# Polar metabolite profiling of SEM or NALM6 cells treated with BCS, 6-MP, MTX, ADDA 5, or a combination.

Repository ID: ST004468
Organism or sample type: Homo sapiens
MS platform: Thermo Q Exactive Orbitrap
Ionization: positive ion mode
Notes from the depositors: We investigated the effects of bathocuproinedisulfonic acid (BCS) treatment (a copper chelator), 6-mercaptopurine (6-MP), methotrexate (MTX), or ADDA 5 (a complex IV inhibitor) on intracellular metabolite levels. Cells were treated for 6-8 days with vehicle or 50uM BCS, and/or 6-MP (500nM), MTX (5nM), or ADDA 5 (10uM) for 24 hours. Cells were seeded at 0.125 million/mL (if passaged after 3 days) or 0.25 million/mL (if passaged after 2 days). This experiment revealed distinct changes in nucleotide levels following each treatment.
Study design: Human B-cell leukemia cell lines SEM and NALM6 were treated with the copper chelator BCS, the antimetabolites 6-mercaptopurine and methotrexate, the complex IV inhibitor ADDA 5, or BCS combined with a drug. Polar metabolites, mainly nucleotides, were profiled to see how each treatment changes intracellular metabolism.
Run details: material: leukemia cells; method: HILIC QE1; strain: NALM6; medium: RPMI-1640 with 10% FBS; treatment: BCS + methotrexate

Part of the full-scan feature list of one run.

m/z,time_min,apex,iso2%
154.073,3.24,2.8e5,-
311.087,3.24,1.5e5,-
263.069,3.24,1.4e5,-
135.101,3.24,1.2e5,-
169.085,3.24,1.2e5,-
211.088,3.26,4.8e5,-
446.010,3.26,3.9e5,-
215.066,3.26,3.6e5,-
169.060,3.26,3.4e5,-
120.044,3.26,2.0e5,-
221.121,3.26,2.0e5,-
228.232,3.26,1.8e5,-
210.092,3.26,1.7e5,-
412.936,3.26,1.4e5,-
215.139,3.26,1.4e5,-
257.022,3.26,1.4e5,-
226.118,3.26,1.2e5,-
185.081,3.29,6.0e5,-
124.123,3.29,5.9e5,-
124.094,3.29,4.6e5,-
124.097,3.29,3.4e5,-
185.158,3.29,2.8e5,-
124.101,3.29,2.7e5,-
98.047,3.29,2.4e5,-
181.108,3.29,2.3e5,-
140.070,3.29,2.2e5,-
248.076,3.29,1.2e5,-
110.071,3.29,1.2e5,-
162.054,3.29,8.5e4,-
147.091,3.32,1.1e5,-
115.039,3.37,4.7e5,-
144.065,3.37,4.5e5,-
126.055,3.37,4.5e5,-
398.011,3.37,2.1e5,-
209.055,3.37,1.9e5,-
152.070,3.40,6.6e5,-
260.112,3.40,5.6e5,-
841.949,3.40,5.2e5,-
455.032,3.40,5.1e5,-
136.087,3.40,5.0e5,-
257.090,3.40,3.9e5,-
179.081,3.40,3.7e5,-
345.118,3.40,2.8e5,-
290.086,3.40,2.4e5,-
337.048,3.40,2.2e5,-
268.128,3.40,1.7e5,-
266.065,3.40,1.6e5,-
367.059,3.40,1.5e5,-
168.088,3.40,1.1e5,-
129.065,3.40,8.4e4,-
341.097,3.42,3.8e5,-
113.066,3.42,2.5e5,-
200.001,3.42,2.2e5,-
181.990,3.42,2.0e5,-
179.063,3.42,1.7e5,-
113.076,3.42,1.7e5,-
398.977,3.42,1.5e5,-
357.092,3.42,1.4e5,-
181.060,3.42,1.2e5,-
185.056,3.42,1.1e5,-
276.195,3.42,9.0e4,-
668.971,3.42,8.5e4,-
97.076,3.45,1.4e5,-
346.979,3.45,8.9e4,-
114.068,3.48,4.4e5,-
449.968,3.48,3.7e5,-
360.111,3.48,3.2e5,-
817.932,3.48,1.8e5,-
257.058,3.48,1.7e5,-
252.107,3.48,1.5e5,-
216.100,3.48,1.4e5,-
442.037,3.48,1.3e5,-
87.055,3.48,8.6e4,-
129.104,3.50,4.2e5,-
184.006,3.50,4.0e5,-
285.053,3.50,3.0e5,-
235.007,3.50,1.2e5,-
401.985,3.50,1.2e5,-
169.068,3.50,1.0e5,-
122.071,3.53,2.6e5,-
165.077,3.53,1.2e5,-
131.034,3.56,6.6e5,-
178.159,3.56,9.3e4,-
153.065,3.58,4.7e5,-
270.096,3.58,2.4e5,-
361.123,3.58,1.5e5,-
113.023,3.58,1.2e5,-
326.105,3.58,1.0e5,-
200.055,3.58,9.4e4,-
75.100,3.58,9.3e4,-
84.508,3.58,7.5e4,-
241.154,3.61,5.4e5,-
332.331,3.61,5.1e5,-
112.087,3.61,2.9e5,-
342.027,3.61,2.7e5,-
315.118,3.61,2.6e5,-
233.113,3.61,2.4e5,-
540.037,3.61,1.6e5,-
157.133,3.61,9.1e4,-
355.113,3.61,8.2e4,-
167.154,3.61,7.4e4,-
86.060,3.64,3.1e5,-
324.017,3.64,3.0e5,-
287.123,3.64,2.7e5,-
403.118,3.64,2.6e5,-
359.054,3.64,2.1e5,-
229.154,3.64,1.6e5,-
251.102,3.64,1.5e5,-
170.044,3.64,1.3e5,-
246.097,3.64,1.0e5,-
763.596,3.64,8.7e4,-
328.175,3.64,7.6e4,-
157.097,3.66,6.8e5,-
140.034,3.66,2.6e5,-
290.123,3.66,2.5e5,-
202.016,3.66,1.9e5,-
196.006,3.66,1.4e5,-
237.087,3.66,1.3e5,-
290.240,3.66,9.1e4,-
227.048,3.69,4.5e5,-
211.053,3.69,2.4e5,-
628.994,3.69,1.4e5,-
103.086,3.69,1.4e5,-
282.054,3.69,1.4e5,-
131.085,3.69,1.3e5,-
226.118,3.69,1.1e5,-
146.117,3.69,1.0e5,-
117.066,3.69,8.3e4,-
89.071,3.69,8.2e4,-
154.050,3.71,3.5e5,-
163.097,3.74,6.5e5,-
139.050,3.74,5.4e5,-
72.068,3.74,4.5e5,-
155.045,3.74,3.3e5,-
124.099,3.74,1.6e5,-
124.071,3.74,1.4e5,-
212.037,3.74,1.3e5,-
173.055,3.74,1.2e5,-
334.113,3.74,1.2e5,-
161.082,3.74,1.2e5,-
393.289,3.74,1.1e5,-
180.076,3.74,1.1e5,-
150.112,3.74,1.0e5,-
211.169,3.74,9.2e4,-
164.082,3.74,8.8e4,-
217.082,3.77,3.6e5,-
303.071,3.77,2.9e5,-
199.071,3.77,2.6e5,-
146.081,3.77,1.9e5,-
152.107,3.77,1.7e5,-
225.032,3.77,1.1e5,-
167.045,3.77,1.1e5,-
111.081,3.79,5.5e5,-
281.099,3.79,3.9e5,-
243.061,3.79,3.8e5,-
118.065,3.79,3.3e5,-
103.054,3.79,2.8e5,-
421.334,3.79,1.4e5,-
394.015,3.79,9.2e4,-
178.072,3.79,8.9e4,-
160.060,3.79,8.8e4,-
282.132,3.79,8.6e4,-
245.113,3.82,5.8e5,-
191.066,3.82,1.5e5,-
276.195,3.82,1.0e5,-
199.116,3.82,9.4e4,-
213.159,3.82,8.2e4,-
133.079,3.82,7.8e4,-
345.129,3.82,7.5e4,-
158.090,3.85,1.4e5,-
119.035,3.85,1.1e5,-
199.144,3.85,1.0e5,-
176.121,3.85,9.8e4,-
124.076,3.87,2.4e5,-
176.091,3.90,1.1e5,-
198.076,3.93,6.9e5,-
128.101,3.93,6.0e5,-
137.059,3.93,4.5e5,-
162.055,3.93,3.8e5,-
424.026,3.93,2.8e5,-
241.081,3.93,2.8e5,-
259.092,3.93,2.5e5,-
286.091,3.93,2.5e5,-
255.097,3.93,1.7e5,-
309.065,3.93,1.7e5,-
149.059,3.93,1.4e5,-
146.044,3.93,1.4e5,-
373.124,3.93,1.3e5,-
135.055,3.93,1.3e5,-
198.185,3.93,1.2e5,-
187.079,3.93,1.1e5,-
484.253,3.93,1.1e5,-
569.009,3.93,1.1e5,-
227.183,3.93,1.0e5,-
190.086,3.93,1.0e5,-
97.076,3.93,1.0e5,-
165.113,3.93,9.8e4,-
152.082,3.93,9.1e4,-
147.091,3.93,8.7e4,-
123.100,3.93,8.2e4,-
174.095,3.93,7.0e4,-
230.113,3.95,4.4e5,-
349.978,3.95,1.5e5,-
172.133,3.95,1.1e5,-
178.159,3.98,9.7e4,-
413.995,4.01,5.5e5,-
127.039,4.01,1.5e5,-
433.331,4.01,1.0e5,-
435.938,4.01,9.9e4,-
165.066,4.03,5.6e5,-
420.956,4.03,2.1e5,-
291.118,4.03,1.9e5,-
144.080,4.03,1.0e5,-
193.158,4.03,9.5e4,-
719.576,4.03,7.8e4,-
351.010,4.06,5.5e5,-
241.064,4.06,4.4e5,-
352.018,4.06,2.7e5,-
225.069,4.06,2.1e5,-
429.016,4.06,1.7e5,-
253.116,4.06,1.5e5,-
791.966,4.06,1.1e5,-
371.000,4.06,1.1e5,-
110.071,4.06,1.1e5,-
131.085,4.06,9.6e4,-
269.076,4.06,8.2e4,-
90.547,4.06,6.4e4,-
125.092,4.11,1.8e5,-
273.119,4.11,1.6e5,-
254.124,4.14,7.0e5,-
294.054,4.14,1.5e5,-
157.069,4.14,1.3e5,-
382.016,4.14,1.1e5,-
830.902,4.14,8.3e4,-
369.092,4.14,7.8e4,-
170.092,4.14,7.2e4,-
271.038,4.16,5.6e5,-
243.023,4.16,2.2e5,-
610.983,4.16,2.1e5,-
185.055,4.16,2.1e5,-
257.039,4.16,2.0e5,-
140.016,4.16,1.5e5,-
566.994,4.16,1.5e5,-
396.979,4.16,1.5e5,-
338.341,4.16,1.4e5,-
232.101,4.16,1.3e5,-
335.106,4.16,1.2e5,-
164.143,4.16,1.1e5,-
147.080,4.16,1.0e5,-
436.932,4.16,1.0e5,-
427.166,4.16,9.8e4,-
272.076,4.16,8.7e4,-
244.088,4.16,8.5e4,-
187.107,4.16,8.3e4,-
264.106,4.16,7.3e4,-
90.108,4.16,6.5e4,-
74.060,4.19,4.7e5,-
166.050,4.19,3.6e5,-
414.034,4.19,2.7e5,-
119.089,4.19,8.1e4,-
213.159,4.19,7.5e4,-
361.124,4.22,8.0e4,-
163.097,4.24,4.1e5,-
108.044,4.24,1.6e5,-
367.059,4.24,1.3e5,-
99.068,4.24,1.3e5,-
290.240,4.24,1.1e5,-
354.336,4.24,8.9e4,-
396.998,4.24,8.6e4,-
91.723,4.24,8.0e4,-
548.228,4.24,7.4e4,-
244.081,4.27,2.8e5,-
124.063,4.27,1.9e5,-
378.075,4.27,1.6e5,-
393.290,4.27,1.0e5,-
770.565,4.27,1.0e5,-
327.118,4.27,1.0e5,-
341.043,4.27,8.2e4,-
212.164,4.27,8.1e4,-
356.167,4.27,7.3e4,-
124.051,4.30,4.7e5,-
139.074,4.30,4.7e5,-
124.077,4.30,4.3e5,-
124.096,4.30,3.7e5,-
87.092,4.30,2.9e5,-
413.021,4.30,2.5e5,-
124.100,4.30,2.3e5,-
226.070,4.30,1.9e5,-
126.102,4.30,1.8e5,-
150.127,4.30,1.4e5,-
154.097,4.30,1.2e5,-
270.090,4.30,9.3e4,-
165.995,4.30,8.7e4,-
97.039,4.30,8.5e4,-
136.050,4.30,6.9e4,-
99.055,4.32,3.8e5,-
132.096,4.32,1.3e5,-
111.066,4.35,6.9e5,-
72.068,4.35,5.6e5,-
124.123,4.35,4.0e5,-
309.065,4.35,1.6e5,-
132.107,4.35,1.3e5,-
98.047,4.35,1.1e5,-
193.158,4.35,1.0e5,-
266.059,4.35,9.4e4,-
308.097,4.35,9.3e4,-
158.064,4.35,8.7e4,-
157.133,4.35,6.6e4,-
156.029,4.35,6.0e4,-
124.097,4.38,2.2e5,-
136.112,4.38,1.3e5,-
117.066,4.38,9.3e4,-
140.070,4.38,7.5e4,-
169.068,4.40,4.5e5,-
182.044,4.40,1.6e5,-
330.081,4.40,1.5e5,-
97.076,4.40,7.3e4,-
122.060,4.43,3.5e5,-
544.032,4.43,1.3e5,-
156.085,4.43,1.2e5,-
174.089,4.43,9.6e4,-
212.072,4.43,9.4e4,-
121.069,4.46,1.2e5,-
215.074,4.46,1.0e5,-
869.943,4.46,9.7e4,-
240.069,4.46,7.2e4,-
366.985,4.51,1.1e5,-
418.007,4.51,9.8e4,-
213.159,4.51,9.2e4,-
395.995,4.54,5.2e5,-
266.088,4.54,4.9e5,-
380.984,4.54,4.5e5,-
377.984,4.54,3.6e5,-
406.015,4.54,3.3e5,-
284.098,4.54,2.3e5,-
153.042,4.54,2.0e5,-
398.011,4.54,1.9e5,-
205.090,4.54,1.7e5,-
346.979,4.54,1.6e5,-
206.102,4.54,1.3e5,-
332.331,4.54,8.6e4,-
293.041,4.54,7.8e4,-
225.032,4.54,6.8e4,-
367.005,4.56,6.1e5,-
612.999,4.56,4.8e5,-
581.009,4.56,3.2e5,-
383.000,4.56,3.1e5,-
791.966,4.56,2.0e5,-
565.998,4.56,1.9e5,-
566.994,4.56,1.8e5,-
304.051,4.56,1.7e5,-
429.016,4.56,1.7e5,-
413.968,4.56,1.6e5,-
628.994,4.56,1.5e5,-
348.994,4.56,1.5e5,-
282.115,4.56,1.3e5,-
292.113,4.56,1.1e5,-
417.996,4.56,8.2e4,-
338.018,4.59,6.9e4,-
379.976,4.61,6.4e5,-
395.971,4.61,5.7e5,-
365.997,4.61,5.4e5,-
413.977,4.61,3.8e5,-
362.973,4.61,1.9e5,-
156.011,4.61,1.6e5,-
452.021,4.61,1.3e5,-
382.016,4.61,1.2e5,-
276.071,4.64,2.4e5,-
199.983,4.64,2.3e5,-
89.997,4.64,2.2e5,-
430.000,4.64,1.6e5,-
89.995,4.64,1.6e5,-
323.087,4.64,1.6e5,-
245.076,4.67,8.2e5,-
285.071,4.67,7.4e5,-
398.977,4.67,7.0e5,-
246.060,4.67,6.5e5,-
72.068,4.67,5.9e5,-
431.092,4.67,5.4e5,-
385.069,4.67,4.5e5,-
345.086,4.67,4.5e5,-
127.050,4.67,3.2e5,-
211.071,4.67,2.9e5,-
348.064,4.67,1.8e5,-
200.055,4.67,1.6e5,-
591.084,4.67,1.5e5,-
332.097,4.67,1.5e5,-
274.092,4.67,1.5e5,-
269.076,4.67,1.5e5,-
511.020,4.67,1.4e5,-
384.086,4.67,1.3e5,-
197.055,4.67,1.3e5,-
454.054,4.67,1.2e5,-
135.055,4.67,1.1e5,-
399.103,4.67,1.1e5,-
113.034,4.67,8.7e4,-
225.069,4.67,8.0e4,-
168.090,4.67,7.2e4,-
301.048,4.69,4.9e5,-
217.097,4.69,4.4e5,-
